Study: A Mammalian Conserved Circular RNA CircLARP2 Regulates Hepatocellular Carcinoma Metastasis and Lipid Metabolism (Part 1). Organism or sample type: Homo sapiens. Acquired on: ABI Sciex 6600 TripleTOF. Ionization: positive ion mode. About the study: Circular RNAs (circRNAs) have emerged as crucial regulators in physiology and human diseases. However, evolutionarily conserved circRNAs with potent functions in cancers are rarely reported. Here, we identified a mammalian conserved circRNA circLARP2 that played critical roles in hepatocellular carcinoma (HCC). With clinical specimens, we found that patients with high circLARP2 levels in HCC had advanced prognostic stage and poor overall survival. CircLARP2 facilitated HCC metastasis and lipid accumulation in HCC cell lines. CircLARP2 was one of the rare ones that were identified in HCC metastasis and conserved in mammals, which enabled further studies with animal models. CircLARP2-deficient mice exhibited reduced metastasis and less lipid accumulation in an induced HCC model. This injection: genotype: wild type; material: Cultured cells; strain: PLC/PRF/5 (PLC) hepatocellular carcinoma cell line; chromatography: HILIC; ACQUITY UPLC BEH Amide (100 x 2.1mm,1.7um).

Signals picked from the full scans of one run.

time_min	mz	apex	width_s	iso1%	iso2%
1.02	393.285	1.2e7	5	20	-
1.02	453.166	5.2e6	6	-	-
1.02	260.258	3.7e6	4	-	-
1.03	477.379	2.4e7	5	25	-
1.03	436.316	1.6e7	5	32	-
1.03	460.268	9.6e6	5	-	-
1.03	449.347	7.0e6	5	25	-
1.03	421.316	6.6e6	5	-	-
1.05	461.229	3.0e7	9	27	-
1.05	415.210	9.9e6	6	29	-
1.05	450.378	6.4e6	6	-	-
1.05	463.363	6.1e6	5	27	-
1.05	348.310	5.5e6	5	-	-
1.05	226.216	2.3e6	3	-	-
1.06	384.307	2.8e7	8	22	-
1.06	428.333	7.2e6	4	-	-
1.09	257.266	1.5e7	6	-	-
1.09	407.355	8.7e6	7	-	-
1.10	217.944	4.7e6	2	-	-
1.11	459.213	7.7e6	8	-	-
1.11	291.242	4.3e6	4	-	-
1.11	423.272	2.7e6	2	-	-
1.11	320.306	2.8e7	6	-	-
1.11	621.533	3.7e6	2	-	-
1.11	303.173	6.2e6	4	-	-
1.12	300.289	1.3e7	7	-	-
1.12	446.258	1.2e7	11	-	-
1.12	364.331	7.3e6	7	-	-
1.12	466.315	1.1e7	11	-	-
1.12	359.182	6.4e6	5	-	-
1.12	212.237	3.6e6	6	-	-
1.12	334.294	1.5e7	5	-	-
1.12	577.507	4.4e6	3	-	-
1.13	296.255	1.1e7	6	-	-
1.14	444.242	4.7e6	7	-	-
1.15	443.239	1.4e7	9	-	-
1.15	278.247	4.1e6	8	-	-
1.15	344.279	5.5e6	5	-	-
1.15	258.278	3.7e6	5	-	-
1.15	217.943	3.7e6	3	-	-
1.16	468.331	1.5e7	5	29	-
1.17	244.263	1.7e7	11	-	-
1.17	291.271	1.2e7	6	-	-
1.18	294.242	2.5e6	8	-	-
1.19	200.237	4.8e6	5	-	-
1.19	214.252	3.7e6	6	-	-
1.19	245.266	2.7e6	9	-	-
1.19	405.262	2.5e6	6	-	-
1.19	299.157	2.1e6	3	-	-
1.19	316.284	3.9e6	6	-	-
1.20	286.310	9.8e6	6	23	-
1.20	318.239	5.5e6	7	-	-
1.20	370.294	4.6e6	7	19	-
1.20	302.268	1.9e6	3	-	-
1.21	332.315	4.1e6	7	-	-
1.22	304.299	1.7e7	6	24	-
1.23	363.279	3.3e6	5	-	-
1.25	272.258	2.5e7	6	18	-
1.25	254.247	2.1e7	6	18	-
1.29	304.284	2.1e7	6	17	-
1.29	434.383	1.1e7	7	27	-
1.29	542.323	4.2e6	6	31	-
1.31	288.921	2.4e6	43	-	-
1.31	664.459	1.8e6	10	-	-
1.32	412.338	1.2e7	7	25	-
1.32	232.111	5.6e6	7	-	-
1.32	336.229	3.0e6	8	-	-
1.34	320.255	1.6e7	8	22	-
1.34	368.313	1.6e7	8	21	-
1.34	343.331	6.1e6	7	19	-
1.34	290.283	3.8e6	6	-	-
1.34	328.320	3.2e6	8	-	-
1.34	341.315	2.2e6	14	-	-
1.35	284.294	2.4e7	7	19	-
1.35	280.263	1.9e7	9	21	-
1.35	324.287	3.9e6	8	-	-
1.35	263.236	2.9e6	9	-	-
1.35	620.435	2.1e6	5	-	-
1.38	279.231	2.7e6	21	-	-
1.38	390.108	2.2e6	8	-	-
1.40	286.273	2.4e6	9	-	-
1.40	496.302	2.3e6	7	-	-
1.41	301.140	1.2e7	7	17	-
1.41	342.167	1.8e6	4	-	-
1.42	258.279	2.8e7	6	19	-
1.42	279.158	1.5e7	7	23	-
1.42	468.308	1.2e7	8	24	-
1.42	596.333	7.1e6	8	40	-
1.42	485.289	5.7e6	7	28	-
1.42	507.271	2.9e6	6	-	-
1.42	209.080	2.6e6	8	-	-
1.42	324.216	2.2e6	7	-	-
1.42	502.315	2.2e6	6	-	-
1.44	461.229	8.4e6	9	29	-
1.44	530.346	6.6e6	8	29	-
1.44	590.320	5.3e6	8	30	-
1.44	200.200	3.5e6	7	-	-
1.45	272.106	4.2e6	7	20	-
1.45	242.284	2.4e6	8	-	-
1.45	385.273	2.2e6	8	-	-
